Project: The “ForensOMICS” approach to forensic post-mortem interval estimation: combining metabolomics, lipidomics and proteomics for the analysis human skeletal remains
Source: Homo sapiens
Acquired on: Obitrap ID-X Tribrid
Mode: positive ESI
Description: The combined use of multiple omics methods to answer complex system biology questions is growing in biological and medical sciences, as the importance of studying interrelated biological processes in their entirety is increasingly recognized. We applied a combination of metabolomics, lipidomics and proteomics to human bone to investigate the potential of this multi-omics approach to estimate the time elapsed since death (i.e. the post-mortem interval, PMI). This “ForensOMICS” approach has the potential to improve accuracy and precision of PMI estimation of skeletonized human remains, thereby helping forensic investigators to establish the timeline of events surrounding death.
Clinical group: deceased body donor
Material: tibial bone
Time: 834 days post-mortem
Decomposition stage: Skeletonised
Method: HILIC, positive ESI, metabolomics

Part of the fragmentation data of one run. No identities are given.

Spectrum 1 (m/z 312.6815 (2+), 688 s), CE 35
'586.0833' '198'; '296.4686' '183'; '294.7078' '189'; '272.6911' '177'; '267.1064' '221'; '248.6521' '314'; '237.6546' '175'; '225.4872' '180'; '217.6990' '231'; '180.1791' '186'; '173.4575' '999'; '164.9203' '231'; '111.6937' '182'; '106.9609' '208'; '103.6410' '189'

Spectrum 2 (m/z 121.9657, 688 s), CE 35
'108.0843' '699'; '102.9637' '747'; '94.0648' '999'; '93.0566' '709'; '79.0537' '870'; '57.8924' '685'

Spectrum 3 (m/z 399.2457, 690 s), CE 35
'399.2459' '999'; '310.9361' '94'; '194.9339' '92'; '101.8559' '86'; '89.8679' '103'; '80.0055' '106'; '70.0648' '492'

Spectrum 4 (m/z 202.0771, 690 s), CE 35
'202.0769' '999'; '173.4625' '322'; '126.5445' '29'; '104.5380' '32'; '75.3963' '35'; '68.5231' '29'; '65.0770' '29'; '60.0308' '33'; '55.6822' '33'

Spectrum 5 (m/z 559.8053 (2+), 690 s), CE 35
'1112.4940' '251'; '1108.9556' '248'; '549.5020' '229'; '409.7123' '217'; '312.4659' '205'; '309.5838' '217'; '308.2227' '227'; '300.9066' '205'; '290.5262' '225'; '284.7111' '247'; '278.4576' '198'; '246.0320' '195'; '175.1538' '189'; '173.4583' '999'; '160.5472' '162'; '126.3692' '165'; '117.0898' '151'; '115.2805' '126'; '115.0293' '165'; '113.3235' '145'; '105.0948' '113'

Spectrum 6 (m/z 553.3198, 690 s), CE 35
'553.3192' '999'; '536.2938' '76'; '339.7655' '75'; '282.0863' '73'; '280.7746' '73'; '239.8574' '77'; '229.7525' '66'; '171.0009' '65'; '151.8071' '66'; '127.0856' '106'

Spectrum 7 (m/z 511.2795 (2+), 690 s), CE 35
'1021.5529' '141'; '630.6556' '122'; '511.2784' '157'; '325.0761' '122'; '280.1459' '117'; '190.3776' '110'; '183.5851' '108'; '181.3126' '97'; '176.9016' '100'; '173.4581' '999'; '163.1714' '109'; '146.5859' '88'; '137.6307' '91'; '134.8220' '82'; '132.1399' '84'; '110.9692' '78'; '105.2679' '77'; '103.5290' '61'; '103.2993' '66'; '102.8074' '70'; '101.7716' '59'; '99.6812' '86'

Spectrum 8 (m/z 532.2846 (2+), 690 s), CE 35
'632.7921' '312'; '532.2836' '999'; '484.9571' '302'; '447.5826' '296'; '447.4959' '282'; '417.6802' '320'; '384.9471' '293'; '315.1992' '354'; '308.8047' '342'; '303.7168' '330'; '241.2253' '317'; '229.1055' '310'; '177.2926' '256'; '173.4642' '861'; '173.4550' '496'; '156.0301' '246'; '142.2869' '261'; '140.5276' '243'; '120.4507' '224'; '117.5328' '233'; '114.7778' '225'; '109.3505' '222'; '108.4851' '193'; '107.8933' '173'; '102.9041' '170'

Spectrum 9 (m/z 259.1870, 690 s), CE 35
'259.1869' '999'; '250.1968' '292'; '102.1340' '337'; '84.0439' '406'

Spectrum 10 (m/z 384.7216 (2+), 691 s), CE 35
'725.7213' '243'; '367.2674' '529'; '292.4824' '294'; '283.0234' '247'; '257.1339' '256'; '255.8829' '245'; '186.1225' '277'; '175.1322' '415'; '173.4639' '999'; '173.4543' '482'; '170.5491' '226'; '169.1325' '262'; '165.4133' '183'; '163.9070' '200'; '157.6580' '184'; '155.8011' '200'; '151.2341' '188'; '142.8097' '198'; '142.5323' '190'; '135.5656' '171'; '134.0905' '169'; '130.7229' '205'; '129.1016' '394'; '129.0069' '197'; '126.1934' '174'; '119.0294' '162'; '117.0906' '478'; '106.5135' '167'; '105.1272' '146'; '104.9602' '165'; '104.2705' '154'; '102.4389' '145'; '90.6398' '103'; '89.4821' '107'

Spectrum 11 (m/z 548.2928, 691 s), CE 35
'548.2920' '999'; '538.0872' '78'; '465.6957' '71'; '427.2188' '68'; '396.3142' '64'; '395.8086' '81'; '372.1786' '69'; '313.6590' '72'; '225.0090' '80'; '197.1026' '100'; '188.1021' '114'; '174.8407' '74'; '133.0851' '137'; '115.9436' '94'

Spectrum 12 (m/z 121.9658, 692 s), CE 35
'110.8917' '539'; '94.0647' '591'; '93.0568' '999'; '80.0493' '560'; '74.9221' '503'

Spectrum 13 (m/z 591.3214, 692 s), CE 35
'591.3203' '999'; '488.9202' '65'; '394.2389' '67'; '362.1809' '71'; '225.0025' '73'; '118.9052' '65'; '84.8884' '59'; '83.1057' '66'

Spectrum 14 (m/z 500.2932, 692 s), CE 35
'500.2926' '999'; '483.2661' '116'; '393.9538' '66'; '383.2921' '82'; '317.6776' '68'; '216.1111' '91'; '199.8292' '68'; '175.1321' '90'; '149.9780' '64'; '123.0328' '69'; '117.0904' '153'; '116.0442' '66'; '115.0747' '65'; '112.0867' '78'; '97.9484' '67'; '70.0647' '102'

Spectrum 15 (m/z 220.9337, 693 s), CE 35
'207.8883' '79'; '173.4620' '999'; '149.4489' '81'; '141.6928' '89'; '90.9762' '390'; '89.4390' '69'; '62.5682' '89'; '60.8355' '83'; '57.8556' '79'; '56.0021' '76'; '54.3288' '70'

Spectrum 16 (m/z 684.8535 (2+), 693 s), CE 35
'1343.9354' '527'; '1339.4962' '552'; '943.7983' '536'; '627.6090' '545'; '532.2847' '585'; '512.8765' '574'; '345.6623' '466'; '249.8337' '527'; '196.2728' '413'; '190.3962' '354'; '184.5434' '409'; '181.1526' '415'; '173.9703' '405'; '173.4627' '999'; '171.2988' '353'; '166.9404' '380'; '151.7910' '387'; '148.0875' '360'; '147.3783' '484'; '147.3690' '531'; '147.3602' '985'; '147.3523' '635'; '147.3419' '557'; '147.3340' '479'; '126.2765' '413'

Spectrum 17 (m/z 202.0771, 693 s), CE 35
'202.0770' '999'; '186.9900' '33'; '160.8545' '33'; '86.0624' '34'; '74.9174' '31'

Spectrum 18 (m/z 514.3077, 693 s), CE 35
'514.3080' '999'; '497.2822' '68'; '423.1983' '53'; '410.0317' '44'; '387.8340' '50'; '384.4207' '54'; '380.0009' '49'; '330.6557' '45'; '285.1249' '52'; '197.1027' '104'; '188.1021' '95'; '171.0756' '70'; '169.1077' '108'; '157.1075' '66'; '127.0858' '52'; '86.0595' '117'; '74.9251' '42'; '70.8966' '52'; '70.0648' '97'

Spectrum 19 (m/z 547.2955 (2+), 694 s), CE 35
'971.5720' '15'; '709.0012' '16'; '700.9440' '15'; '547.2940' '999'; '539.9924' '13'; '537.6091' '14'; '529.2831' '19'; '450.2737' '13'; '450.2400' '17'; '439.6680' '14'; '322.1838' '20'; '315.5785' '14'; '282.2451' '14'; '221.0460' '13'; '206.9459' '13'; '183.1656' '12'; '174.2909' '11'; '173.4576' '107'; '136.8577' '10'; '115.0501' '9'; '112.6897' '8'; '111.8808' '10'

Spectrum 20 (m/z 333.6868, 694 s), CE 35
'270.9157' '454'; '122.9663' '461'; '105.9429' '443'; '86.0597' '530'; '82.0316' '414'; '70.0648' '999'; '68.0491' '466'; '60.0468' '387'

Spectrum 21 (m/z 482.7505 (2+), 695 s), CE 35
'605.3511' '657'; '519.2696' '470'; '377.3757' '561'; '283.1728' '548'; '272.4865' '493'; '267.5227' '448'; '251.1551' '505'; '246.2004' '529'; '173.4594' '999'; '138.3114' '347'; '133.0850' '493'; '120.7531' '351'; '109.5934' '291'; '104.7924' '260'; '99.7887' '410'; '99.6567' '310'; '99.4290' '244'; '98.8265' '224'

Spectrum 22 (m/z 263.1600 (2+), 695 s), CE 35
'406.8637' '405'; '302.2938' '438'; '274.8963' '501'; '221.6690' '481'; '181.0419' '406'; '173.4613' '999'; '173.0183' '350'; '149.6475' '406'; '147.3759' '559'; '147.3671' '693'; '147.3572' '886'; '147.3480' '669'; '147.3390' '464'; '147.3306' '396'; '129.1018' '887'; '126.2926' '368'; '124.5136' '412'; '118.8155' '361'; '100.8153' '366'; '80.1029' '410'; '75.5789' '387'

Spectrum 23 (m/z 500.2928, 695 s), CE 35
'500.2929' '999'; '483.3500' '167'; '420.9147' '158'; '350.1496' '131'; '196.2406' '131'; '183.8469' '155'; '175.1316' '208'; '117.0903' '709'; '96.1209' '123'; '78.0751' '125'; '76.9121' '169'

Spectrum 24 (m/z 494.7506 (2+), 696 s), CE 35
'945.6621' '154'; '563.1483' '170'; '494.7508' '999'; '471.7934' '321'; '408.7871' '146'; '381.8008' '175'; '361.1878' '155'; '318.7906' '223'; '264.5833' '156'; '257.0835' '165'; '234.4322' '140'; '206.4425' '139'; '190.5131' '113'; '173.4649' '184'; '173.4572' '261'; '159.2229' '141'; '157.9972' '130'; '147.3819' '116'; '147.3734' '120'; '147.3633' '200'; '147.3544' '236'; '147.3453' '193'; '138.0115' '116'; '137.5251' '107'; '127.5591' '103'; '127.0412' '97'; '124.5984' '98'; '121.5100' '110'; '117.7436' '96'; '116.0223' '118'; '115.5340' '88'; '113.8326' '118'; '102.9478' '93'; '102.9441' '89'

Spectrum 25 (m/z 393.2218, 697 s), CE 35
'393.2209' '999'; '375.2105' '49'; '310.0994' '47'; '77.9328' '47'

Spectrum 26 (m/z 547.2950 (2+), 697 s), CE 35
'817.7147' '63'; '572.2880' '62'; '547.2943' '999'; '500.1168' '50'; '347.5546' '49'; '213.4874' '42'; '201.8188' '43'; '198.6232' '46'; '184.8291' '44'; '173.4595' '101'; '161.3913' '38'; '153.6520' '38'; '144.8466' '34'; '144.4645' '35'; '138.0244' '36'; '133.1799' '34'; '131.0416' '43'; '130.5593' '33'; '111.3469' '29'

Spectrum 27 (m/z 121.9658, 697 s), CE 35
'98.9558' '561'; '94.0647' '999'; '93.0569' '778'; '80.0492' '627'; '62.9288' '564'

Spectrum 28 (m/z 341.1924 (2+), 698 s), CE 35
'527.3025' '439'; '515.9918' '207'; '456.2662' '325'; '399.2455' '188'; '304.5285' '191'; '263.3466' '200'; '207.7183' '166'; '173.4669' '366'; '173.4575' '999'; '171.4711' '183'; '143.6233' '198'; '127.0859' '371'; '123.2720' '173'; '119.3661' '188'; '89.0001' '180'

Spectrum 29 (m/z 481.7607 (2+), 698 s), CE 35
'697.5104' '685'; '635.8210' '532'; '581.4870' '589'; '571.9867' '695'; '436.6055' '516'; '401.8260' '511'; '337.6635' '593'; '310.4600' '497'; '299.5189' '633'; '287.4755' '688'; '272.4064' '557'; '268.4260' '583'; '221.4428' '482'; '208.4633' '547'; '186.1860' '485'; '176.0547' '426'; '173.4588' '999'; '172.2640' '578'; '170.9622' '453'; '147.3832' '454'; '147.3754' '413'; '147.3661' '891'; '147.3561' '886'; '147.3477' '769'; '147.3386' '559'; '143.9175' '423'; '115.2902' '366'; '100.8101' '303'; '96.4003' '332'

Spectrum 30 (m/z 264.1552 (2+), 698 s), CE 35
'430.2519' '481'; '384.9305' '265'; '323.1031' '257'; '306.2871' '242'; '248.6478' '256'; '238.4551' '243'; '189.3595' '238'; '178.3044' '245'; '175.5208' '257'; '173.4581' '999'; '159.6979' '283'; '157.1080' '241'; '105.9527' '235'; '81.2653' '218'; '81.0956' '297'; '76.4471' '274'

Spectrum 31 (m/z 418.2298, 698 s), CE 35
'377.9153' '238'; '271.3338' '219'; '127.0860' '569'; '70.0647' '999'

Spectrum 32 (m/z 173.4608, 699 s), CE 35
'152.1934' '896'; '146.1512' '905'; '94.9451' '933'; '56.8911' '999'; '56.0474' '798'

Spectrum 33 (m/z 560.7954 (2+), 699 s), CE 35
'810.6456' '326'; '560.7961' '999'; '241.3801' '267'; '217.5504' '307'; '193.7834' '237'; '177.8389' '252'; '173.4588' '535'; '170.6917' '252'; '162.1723' '247'; '153.7820' '244'; '147.3873' '225'; '147.3686' '355'; '147.3592' '596'; '147.3505' '477'; '147.3405' '335'; '133.7988' '268'; '115.7356' '167'; '105.5047' '176'; '105.1510' '167'

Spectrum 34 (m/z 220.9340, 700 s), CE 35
'187.2582' '151'; '174.1269' '147'; '173.4596' '592'; '123.3696' '142'; '91.2959' '171'; '90.9762' '999'; '63.6460' '131'; '62.4038' '146'; '58.5705' '159'; '53.0962' '143'

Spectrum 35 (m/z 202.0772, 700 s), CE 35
'202.0768' '999'; '188.2244' '31'; '102.0912' '31'

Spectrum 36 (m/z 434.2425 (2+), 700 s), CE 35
'576.1334' '168'; '555.3363' '193'; '492.4330' '192'; '434.2435' '260'; '362.1261' '175'; '352.1523' '186'; '329.5644' '167'; '278.2755' '172'; '245.3060' '180'; '238.4039' '150'; '234.6708' '189'; '204.2881' '161'; '197.7504' '172'; '173.4635' '999'; '173.4546' '402'; '162.7981' '158'; '161.4100' '148'; '125.7455' '153'; '113.9334' '109'; '112.4543' '112'; '98.6603' '91'

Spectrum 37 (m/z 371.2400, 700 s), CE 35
'371.2396' '999'; '319.3258' '265'; '186.1226' '251'; '140.1286' '222'; '136.9748' '297'; '133.0855' '287'; '129.1016' '585'; '70.0647' '851'

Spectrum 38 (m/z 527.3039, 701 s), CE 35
'527.3029' '999'; '489.1516' '91'; '474.5567' '76'; '226.2724' '66'; '119.9725' '61'; '114.0135' '97'; '89.0591' '121'

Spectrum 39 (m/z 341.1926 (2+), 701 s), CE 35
'640.9362' '710'; '533.0089' '570'; '456.2658' '801'; '385.2302' '999'; '300.8596' '596'; '292.6162' '663'; '277.1633' '888'; '173.6107' '658'; '173.4588' '994'; '165.0984' '550'; '160.1517' '647'; '155.0695' '538'; '153.3548' '600'; '135.7752' '582'; '127.9721' '672'; '118.6713' '624'; '96.8285' '531'; '90.5265' '608'; '85.1647' '631'

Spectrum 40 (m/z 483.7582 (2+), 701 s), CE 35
'607.3687' '340'; '483.7597' '290'; '319.1967' '224'; '258.5563' '184'; '184.1640' '212'; '173.4642' '999'; '173.4543' '463'; '145.0594' '177'; '133.0850' '225'; '117.0650' '150'; '114.3720' '137'; '99.2388' '132'; '97.6955' '114'
